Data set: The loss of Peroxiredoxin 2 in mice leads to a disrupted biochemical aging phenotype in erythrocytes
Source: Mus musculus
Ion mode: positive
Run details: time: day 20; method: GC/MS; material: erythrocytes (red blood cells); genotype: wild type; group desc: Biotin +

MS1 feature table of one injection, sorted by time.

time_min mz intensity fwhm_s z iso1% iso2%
17.90 176.0 7.6e4 1 - - -
17.90 431.1 6.7e4 2 - - -
17.90 264.5 6.0e4 2 - - -
17.90 131.2 1.0e5 2 - - -
17.90 204.3 8.3e4 2 - - -
17.90 81.1 6.0e4 2 - - -
17.91 428.2 6.6e4 1 - - -
17.91 489.2 6.4e4 3 - - -
17.91 475.2 6.2e4 2 - - -
17.91 86.8 7.1e4 2 - - -
17.92 132.4 1.1e5 2 - - -
17.93 205.7 2.3e5 4 - - -
17.93 430.2 9.7e4 2 - - -
17.93 248.7 8.0e4 2 - - -
17.93 269.1 7.3e4 2 - - -
17.93 145.1 7.3e4 3 - - -
17.93 202.9 6.2e4 2 - - -
17.93 398.6 6.2e4 2 - - -
17.93 146.5 1.8e5 2 - - -
17.93 340.3 1.1e5 3 - - -
17.93 336.5 6.3e4 2 1 32 -
17.94 280.2 1.8e5 1 - - -
17.94 415.2 9.4e4 3 - - -
17.94 145.9 7.5e4 7 - - -
17.94 284.2 6.4e4 2 - - -
17.94 431.4 6.3e4 3 - - -
17.94 329.0 6.3e4 3 1 35 -
17.94 87.2 6.1e4 2 - - -
17.94 417.2 5.9e4 1 - - -
17.95 266.1 9.4e4 6 - - -
17.95 328.1 6.0e4 2 - - -
17.95 203.9 7.1e4 1 - - -
17.96 342.1 2.5e5 7 - - -
17.96 58.4 6.9e4 3 - - -
17.96 204.3 6.3e4 2 - - -
17.96 131.0 7.8e4 2 - - -
17.96 57.1 6.3e4 2 - - -
17.97 278.5 6.9e4 3 - - -
17.97 329.1 6.3e4 2 - - -
17.97 210.1 1.2e5 2 - - -
